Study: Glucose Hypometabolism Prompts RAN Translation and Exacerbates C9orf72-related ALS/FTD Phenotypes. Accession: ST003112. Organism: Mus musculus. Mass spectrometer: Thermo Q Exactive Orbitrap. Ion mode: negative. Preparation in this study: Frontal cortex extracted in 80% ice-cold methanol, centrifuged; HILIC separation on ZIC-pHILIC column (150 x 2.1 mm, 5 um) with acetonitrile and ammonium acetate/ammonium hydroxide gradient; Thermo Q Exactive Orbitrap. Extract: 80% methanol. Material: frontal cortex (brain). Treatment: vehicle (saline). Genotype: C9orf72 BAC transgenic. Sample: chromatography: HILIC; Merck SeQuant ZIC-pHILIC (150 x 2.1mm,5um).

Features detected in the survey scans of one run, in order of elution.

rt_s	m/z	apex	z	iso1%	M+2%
545	114.031	4.0e4	-	-	-
545	158.046	3.5e4	-	-	-
545	305.055	3.5e4	-	-	-
545	246.981	3.2e4	-	-	-
545	244.067	3.0e4	-	-	-
545	141.011	2.7e4	-	-	-
547	124.987	1.9e5	-	-	-
547	217.048	1.3e5	-	-	-
547	124.954	1.0e5	-	-	-
547	201.088	2.6e4	-	-	-
548	122.025	1.5e5	-	-	-
548	335.065	1.1e5	-	-	-
548	108.996	5.9e4	-	-	-
548	347.076	5.8e4	-	-	-
548	79.957	5.5e4	-	-	-
548	381.009	4.5e4	-	-	-
548	219.045	4.4e4	-	-	-
548	170.833	2.6e4	-	-	-
548	463.012	2.3e4	-	-	-
549	143.021	3.8e4	-	-	-
549	301.023	3.4e4	-	-	-
549	352.105	2.8e4	-	-	-
549	292.031	2.5e4	-	-	-
549	158.040	2.5e4	-	-	-
549	465.117	2.2e4	-	-	-
551	383.114	2.1e5	1	15	-
551	365.075	2.0e5	1	11	-
551	305.023	5.0e4	-	-	-
551	336.899	3.6e4	-	-	-
551	281.099	3.4e4	-	-	-
551	258.921	3.2e4	-	-	-
551	429.126	3.0e4	-	-	-
551	271.105	2.6e4	-	-	-
552	135.971	2.4e5	-	-	-
552	127.076	8.3e4	-	-	-
552	224.803	4.7e4	-	-	-
552	209.989	2.5e4	-	-	-
552	262.769	2.3e4	-	-	-
553	173.057	3.5e5	1	6	-
553	292.050	5.4e4	-	-	-
553	145.025	3.3e4	-	-	-
553	254.961	3.3e4	-	-	-
553	340.924	2.7e4	-	-	-
553	205.072	2.4e4	-	-	-
554	313.931	9.7e4	-	-	-
554	267.072	8.5e4	-	-	-
554	292.946	5.6e4	-	-	-
554	363.093	5.0e4	-	-	-
554	328.964	4.5e4	-	-	-
554	245.043	4.0e4	-	-	-
554	158.127	2.7e4	-	-	-
554	455.097	2.3e4	-	-	-
556	232.925	1.8e5	-	-	-
556	173.957	1.6e5	1	14	-
556	215.838	1.0e5	-	-	-
556	300.921	9.4e4	-	-	-
556	188.905	6.2e4	-	-	-
556	310.902	6.2e4	-	-	-
556	125.900	5.2e4	-	-	-
556	217.836	5.1e4	-	-	-
556	233.978	4.6e4	-	-	-
556	316.739	3.6e4	-	-	-
556	233.924	3.4e4	-	-	-
556	226.801	3.2e4	-	-	-
556	292.891	2.7e4	-	-	-
556	263.012	2.5e4	-	-	-
556	251.041	2.4e4	-	-	-
557	300.870	8.1e4	-	-	-
557	181.009	4.2e4	-	-	-
557	195.906	2.7e4	-	-	-
557	234.921	2.3e4	-	-	-
558	318.932	3.5e5	1	8	-
558	194.906	1.8e5	-	-	-
558	286.912	1.1e5	-	-	-
558	135.031	6.6e4	-	-	-
558	288.909	4.5e4	-	-	-
558	234.976	3.9e4	-	-	-
558	321.080	3.8e4	-	-	-
558	378.847	2.8e4	-	-	-
560	154.947	1.1e5	-	-	-
560	381.031	9.7e4	-	-	-
560	364.985	5.6e4	-	-	-
560	442.962	4.9e4	-	-	-
560	272.883	4.8e4	-	-	-
560	440.947	4.6e4	-	-	-
560	209.934	4.6e4	-	-	-
560	116.929	4.2e4	-	-	-
560	243.028	3.5e4	-	-	-
560	158.910	3.2e4	-	-	-
560	141.011	2.5e4	-	-	-
560	391.021	2.2e4	-	-	-
561	142.998	3.2e5	-	-	-
561	210.931	1.6e5	-	-	-
561	174.955	1.1e5	-	-	-
561	234.999	7.5e4	-	-	-
561	390.981	6.1e4	-	-	-
561	228.009	5.3e4	-	-	-
561	238.050	3.9e4	-	-	-
561	253.093	3.9e4	-	-	-
561	203.023	3.3e4	-	-	-
561	168.030	3.0e4	-	-	-
561	130.957	2.5e4	-	-	-
561	429.088	2.3e4	-	-	-
562	275.054	2.1e5	1	9	32
562	161.009	1.9e5	-	-	-
562	383.047	1.7e5	1	13	-
562	404.938	1.3e5	-	-	-
562	401.057	5.6e4	-	-	-
562	327.960	4.9e4	-	-	-
562	431.104	4.4e4	-	-	-
562	139.007	4.3e4	-	-	-
562	362.969	3.3e4	-	-	-
562	302.000	2.9e4	-	-	-
562	363.070	2.4e4	-	-	-
563	393.080	3.2e5	1	11	-
563	305.081	1.8e5	1	13	-
563	99.006	1.7e5	1	12	-
563	122.025	1.5e5	-	-	-
563	137.987	1.3e5	-	-	-
563	344.039	5.8e4	-	-	-
563	372.970	5.7e4	-	-	-
563	338.004	4.5e4	-	-	-
563	193.024	4.3e4	-	-	-
563	404.123	3.6e4	-	-	-
563	210.034	3.5e4	-	-	-
563	236.953	3.5e4	-	-	-
563	225.062	3.1e4	-	-	-
563	369.994	2.7e4	-	-	-
564	170.997	2.8e5	-	-	-
564	164.039	2.2e5	-	-	-
564	327.012	1.8e5	-	-	-
564	398.119	8.5e4	-	-	-
564	171.139	6.7e4	-	-	-
564	104.035	5.0e4	-	-	-
564	306.968	3.7e4	-	-	-
564	259.130	2.5e4	-	-	-
564	95.014	2.4e4	-	-	-
564	204.088	2.3e4	-	-	-
566	149.045	3.2e5	-	-	-
566	217.083	1.7e5	-	-	-
566	302.073	1.7e5	-	-	-
566	180.059	1.5e5	1	19	-
566	344.102	1.5e5	-	-	-
566	241.094	1.2e5	-	-	-
566	421.028	1.0e5	-	-	-
566	253.031	9.3e4	-	-	-
566	145.062	8.1e4	-	-	-
566	312.130	6.9e4	-	-	-
566	205.083	6.3e4	-	-	-
566	83.014	4.8e4	-	-	-
566	276.018	4.8e4	-	-	-
566	410.098	4.7e4	-	-	-
566	171.020	4.6e4	-	-	-
566	253.009	4.4e4	-	-	-
566	338.055	3.7e4	-	-	-
566	237.008	3.0e4	-	-	-
566	371.083	3.0e4	-	-	-
566	487.147	2.9e4	-	-	-
566	144.038	2.8e4	-	-	-
566	223.039	2.7e4	-	-	-
566	355.136	2.6e4	-	-	-
566	214.833	2.5e4	-	-	-
566	370.099	2.4e4	-	-	-
566	118.014	2.3e4	-	-	-
567	175.072	2.5e5	-	-	-
567	427.126	2.4e5	1	16	-
567	353.072	1.0e5	-	-	-
567	308.099	9.9e4	-	-	-
567	232.094	8.2e4	-	-	-
567	365.036	7.0e4	-	-	-
567	320.062	6.2e4	-	-	-
567	269.088	5.7e4	-	-	-
567	179.035	5.4e4	-	-	-
567	469.168	5.3e4	-	-	-
567	318.096	5.2e4	-	-	-
567	356.066	4.9e4	-	-	-
567	177.034	4.8e4	-	-	-
567	671.286	4.6e4	-	-	-
567	203.104	3.5e4	-	-	-
567	302.052	3.0e4	-	-	-
567	286.069	2.5e4	-	-	-
567	161.036	2.3e4	-	-	-
568	130.051	3.4e5	-	-	-
568	419.178	9.9e4	-	-	-
568	221.067	9.7e4	-	-	-
568	324.057	9.3e4	-	-	-
568	784.150	8.1e4	1	46	-
568	540.216	7.7e4	-	-	-
568	573.219	7.4e4	-	-	-
568	121.039	6.4e4	-	-	-
568	312.094	6.1e4	-	-	-
568	171.006	5.6e4	-	-	-
568	426.130	5.5e4	-	-	-
568	306.047	5.2e4	-	-	-
568	349.161	4.9e4	-	-	-
568	431.142	4.3e4	-	-	-
568	157.025	3.3e4	-	-	-
568	217.108	2.9e4	-	-	-
568	88.988	2.7e4	-	-	-
568	142.014	2.5e4	-	-	-
568	162.049	2.4e4	-	-	-
568	250.057	2.3e4	-	-	-
568	201.124	2.2e4	-	-	-
569	302.101	2.0e5	-	-	-
569	122.025	1.6e5	-	-	-
569	346.127	7.4e4	-	-	-
569	125.900	7.3e4	-	-	-
569	775.337	5.6e4	-	-	-
569	182.046	2.9e4	-	-	-
569	109.029	2.4e4	-	-	-
569	79.031	2.2e4	-	-	-
571	292.072	1.8e5	-	-	-
571	370.146	1.7e5	-	-	-
571	304.027	1.1e5	-	-	-
571	310.115	1.1e5	-	-	-
571	294.069	7.0e4	-	-	-
571	644.268	7.0e4	-	-	-
571	413.131	4.0e4	-	-	-
571	338.120	3.3e4	-	-	-
571	152.072	2.8e4	-	-	-
572	342.054	1.3e5	-	-	-
572	130.024	7.9e4	-	-	-
572	911.442	5.2e4	-	-	-
572	304.068	3.9e4	-	-	-
572	131.054	3.6e4	-	-	-
572	178.051	2.8e4	-	-	-
572	238.108	2.5e4	-	-	-
573	518.234	1.6e5	-	-	-
573	780.373	9.5e4	1	35	-
573	321.105	6.0e4	-	-	-
573	150.019	3.6e4	-	-	-
573	167.035	3.4e4	-	-	-
573	172.061	2.7e4	-	-	-
573	175.061	2.4e4	-	-	-
574	649.304	2.9e5	1	23	-
574	170.082	3.4e4	-	-	-
574	215.092	3.0e4	-	-	-
574	172.098	2.4e4	-	-	-
574	180.030	2.4e4	-	-	-
575	123.902	2.7e5	-	-	-
575	226.050	1.8e5	-	-	-
575	168.036	1.5e5	-	-	-
575	220.094	1.0e5	-	-	-
575	228.039	8.5e4	-	-	-
575	125.900	7.2e4	-	-	-
575	130.266	5.7e4	-	-	-
575	127.897	4.3e4	-	-	-
575	284.110	2.6e4	-	-	-
576	118.051	2.9e5	-	-	-
576	297.108	1.8e5	-	-	-
576	262.128	1.4e5	-	-	-
576	89.037	1.3e5	-	-	-
576	359.100	5.5e4	-	-	-
576	245.043	4.4e4	-	-	-
576	690.316	4.1e4	-	-	-
576	272.074	4.0e4	-	-	-
576	135.050	3.1e4	-	-	-
576	559.247	3.0e4	-	-	-
576	87.045	2.9e4	-	-	-
576	172.025	2.8e4	-	-	-
576	92.975	2.6e4	-	-	-
578	916.478	1.2e5	1	43	-
578	97.028	9.0e4	-	-	-
578	135.031	8.9e4	-	-	-
578	341.150	8.8e4	-	-	-
578	299.105	4.7e4	-	-	-
578	115.076	4.7e4	-	-	-
578	414.183	3.3e4	-	-	-
579	130.022	2.8e5	-	-	-
579	211.039	1.5e5	-	-	-
579	130.070	1.1e5	-	-	-
579	288.051	9.7e4	-	-	-
579	322.089	8.9e4	-	-	-
579	297.046	8.9e4	-	-	-
579	299.087	8.8e4	-	-	-
579	279.035	7.7e4	-	-	-
579	190.072	7.3e4	-	-	-
579	129.859	6.0e4	-	-	-
579	215.994	5.6e4	-	-	-
579	284.029	5.5e4	-	-	-
579	228.064	5.4e4	-	-	-
579	273.120	5.4e4	-	-	-
579	202.083	5.0e4	-	-	-
579	118.918	4.3e4	-	-	-
579	430.148	3.7e4	-	-	-
579	171.077	3.7e4	-	-	-
579	208.993	3.5e4	-	-	-
579	807.391	3.2e4	-	-	-
579	265.019	2.6e4	-	-	-
580	293.070	2.0e5	-	-	-
580	211.083	1.9e5	-	-	-
580	360.011	1.1e5	-	-	-
580	293.997	1.0e5	-	-	-
580	169.098	1.0e5	-	-	-
580	143.046	7.7e4	-	-	-
580	125.900	7.0e4	-	-	-
580	130.078	6.2e4	-	-	-
580	151.051	5.9e4	-	-	-
580	433.194	5.9e4	-	-	-
580	304.981	5.1e4	-	-	-
580	112.055	4.6e4	-	-	-
580	88.045	4.6e4	-	-	-
580	239.140	4.5e4	-	-	-
580	86.025	4.2e4	-	-	-
580	152.002	3.6e4	-	-	-
580	88.049	3.5e4	-	-	-
580	138.031	3.5e4	-	-	-
580	378.084	3.4e4	-	-	-
581	152.044	1.5e5	-	-	-
581	285.083	9.9e4	-	-	-
581	248.071	9.6e4	-	-	-
581	227.023	9.1e4	-	-	-
581	545.253	6.3e4	-	-	-
581	112.055	5.5e4	-	-	-
581	301.068	3.4e4	-	-	-
581	191.039	3.1e4	-	-	-
581	227.092	3.1e4	-	-	-
581	159.077	2.8e4	-	-	-
582	359.150	9.1e4	-	-	-
582	220.082	6.8e4	-	-	-
582	166.062	6.4e4	-	-	-
582	122.072	5.3e4	-	-	-
582	119.039	5.3e4	-	-	-
582	214.044	3.7e4	-	-	-
582	119.069	3.2e4	-	-	-
582	130.045	2.9e4	-	-	-
584	118.046	1.1e5	-	-	-
584	215.115	8.8e4	-	-	-
584	149.024	4.6e4	-	-	-
584	203.056	3.0e4	-	-	-
584	169.062	2.7e4	-	-	-
584	250.057	2.6e4	-	-	-
584	169.050	2.3e4	-	-	-
585	108.020	3.2e5	-	-	-
585	208.040	2.4e5	-	-	-
585	110.036	2.2e5	-	-	-
585	113.049	8.0e4	-	-	-
585	169.008	7.2e4	-	-	-
585	96.020	5.9e4	-	-	-
585	302.055	5.8e4	-	-	-
585	98.007	5.4e4	-	-	-
585	249.120	4.6e4	-	-	-
585	95.025	4.0e4	-	-	-
586	214.039	1.2e5	-	-	-
586	379.068	1.1e5	-	-	-
586	676.322	6.9e4	-	-	-
586	358.135	6.6e4	-	-	-
586	305.104	5.4e4	-	-	-
586	164.035	4.2e4	-	-	-
586	165.067	4.0e4	-	-	-
586	381.132	3.3e4	-	-	-
586	237.008	3.2e4	-	-	-
586	167.046	3.1e4	-	-	-
586	129.030	2.9e4	-	-	-
586	112.020	2.8e4	-	-	-
586	238.050	2.8e4	-	-	-
586	378.072	2.7e4	-	-	-
586	335.073	2.6e4	-	-	-
587	189.040	2.6e5	1	10	-
587	306.100	2.1e5	-	-	-
587	119.048	8.3e4	-	-	-
587	378.104	8.0e4	-	-	-
587	341.120	6.9e4	-	-	-
587	362.007	6.1e4	-	-	-
587	318.012	4.4e4	-	-	-
587	300.002	4.1e4	-	-	-
587	154.051	4.0e4	-	-	-
587	115.015	3.5e4	-	-	-
587	230.067	3.3e4	-	-	-
587	199.170	3.2e4	-	-	-
587	152.072	2.9e4	-	-	-
588	290.088	3.2e5	1	15	-
588	71.014	2.3e5	-	-	-
588	72.009	2.0e5	-	-	-
588	141.980	1.8e5	-	-	-
588	436.165	1.3e5	-	-	-
588	125.047	1.1e5	-	-	-
588	245.114	9.9e4	-	-	-
588	237.124	7.4e4	-	-	-
588	130.014	6.9e4	-	-	-
588	232.094	6.0e4	-	-	-
588	308.099	5.4e4	-	-	-
588	170.043	5.3e4	-	-	-
588	188.021	5.2e4	-	-	-
588	188.068	4.8e4	-	-	-
588	276.018	4.4e4	-	-	-
588	320.062	4.1e4	-	-	-
588	99.045	3.3e4	-	-	-
588	353.083	3.2e4	-	-	-
588	327.104	3.1e4	-	-	-
588	142.014	2.8e4	-	-	-
588	256.236	2.5e4	-	-	-
588	399.109	2.2e4	-	-	-
590	206.030	2.9e5	-	-	-
590	112.988	2.7e5	-	-	-
590	226.012	1.7e5	-	-	-
590	311.109	1.7e5	-	-	-
590	210.983	1.7e5	-	-	-
590	122.976	1.4e5	-	-	-
590	283.068	1.3e5	-	-	-
